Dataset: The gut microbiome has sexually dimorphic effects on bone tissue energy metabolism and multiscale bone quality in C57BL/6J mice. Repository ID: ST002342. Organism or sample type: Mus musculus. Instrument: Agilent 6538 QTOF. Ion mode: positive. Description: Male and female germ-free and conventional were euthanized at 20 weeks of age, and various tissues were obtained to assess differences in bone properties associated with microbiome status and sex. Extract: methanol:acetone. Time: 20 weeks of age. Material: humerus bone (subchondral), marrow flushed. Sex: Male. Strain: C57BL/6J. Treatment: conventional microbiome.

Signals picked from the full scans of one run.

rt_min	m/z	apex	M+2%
0.16	268.958	2.2e3	-
0.18	212.140	6.4e3	-
0.18	634.865	3.6e3	-
0.18	123.135	2.8e3	-
0.18	217.077	2.7e3	-
0.18	770.841	2.7e3	-
0.18	128.140	2.6e3	-
0.18	437.183	2.1e3	-
0.18	176.035	1.9e3	-
0.18	252.959	1.8e3	-
0.18	102.208	1.4e3	-
0.21	231.053	4.0e3	-
0.21	298.965	4.0e3	-
0.21	161.013	2.7e3	-
0.21	107.070	2.7e3	-
0.21	162.008	2.6e3	-
0.21	274.058	2.4e3	-
0.21	146.978	2.0e3	-
0.21	349.176	1.6e3	-
0.21	273.160	1.5e3	-
0.21	337.097	1.4e3	-
0.21	146.999	1.3e3	-
0.23	226.152	7.7e3	-
0.23	362.917	6.9e3	-
0.23	217.097	6.8e3	-
0.23	107.965	4.3e3	-
0.23	270.969	3.9e3	-
0.23	139.117	3.6e3	-
0.23	702.850	3.1e3	-
0.23	312.033	2.9e3	-
0.23	838.824	2.5e3	-
0.23	135.098	2.4e3	-
0.23	241.034	1.6e3	-
0.23	136.045	1.6e3	-
0.25	134.093	5.9e3	-
0.25	126.969	2.3e3	-
0.25	269.985	2.0e3	-
0.25	311.002	1.7e3	-
0.25	171.182	1.7e3	-
0.25	227.950	1.6e3	-
0.25	379.907	1.2e3	-
0.27	122.141	5.1e3	-
0.27	566.880	4.6e3	-
0.27	152.115	1.7e3	-
0.27	974.797	1.1e3	-
0.27	122.172	8.4e2	-
0.30	162.047	5.8e3	-
0.30	134.016	4.2e3	-
0.30	167.152	3.5e3	-
0.30	124.132	2.0e3	-
0.30	103.998	1.8e3	-
0.30	502.931	1.3e3	-
0.32	498.891	5.0e3	-
0.32	256.957	2.6e3	-
0.32	160.031	2.4e3	-
0.32	189.010	1.7e3	-
0.32	268.257	1.5e3	-
0.34	164.139	3.4e3	-
0.34	204.058	2.7e3	-
0.34	141.134	1.7e3	-
0.34	205.038	1.6e3	-
0.37	291.110	2.8e3	-
0.37	243.936	2.7e3	-
0.37	906.812	1.3e3	-
0.39	104.958	2.4e3	-
0.39	120.078	1.7e3	-
0.39	289.155	1.5e3	-
0.39	227.027	1.5e3	-
0.41	120.983	4.8e3	-
0.41	102.187	4.7e3	-
0.41	111.088	3.5e3	-
0.41	226.210	1.4e3	-
0.43	305.154	4.2e3	-
0.43	213.007	2.2e3	-
0.43	230.979	1.8e3	-
0.43	102.197	1.7e3	-
0.43	269.991	1.4e3	-
0.43	329.100	1.3e3	-
0.43	149.110	1.2e3	-
0.43	102.215	1.1e3	-
0.43	104.012	9.9e2	-
0.46	137.110	8.3e3	-
0.46	176.062	6.7e3	-
0.46	430.908	6.1e3	-
0.46	131.959	2.9e3	-
0.46	203.061	2.1e3	-
0.46	133.980	1.7e3	-
0.46	147.087	1.2e3	-
0.46	311.923	1.2e3	-
0.48	291.116	3.0e3	-
0.48	268.958	2.4e3	-
0.48	317.116	1.7e3	-
0.48	389.243	1.6e3	-
0.48	215.139	1.5e3	-
0.48	136.159	1.1e3	-
0.50	175.030	4.7e3	-
0.50	176.141	3.7e3	-
0.50	215.119	1.9e3	-
0.50	191.024	1.5e3	-
0.50	366.950	1.2e3	-
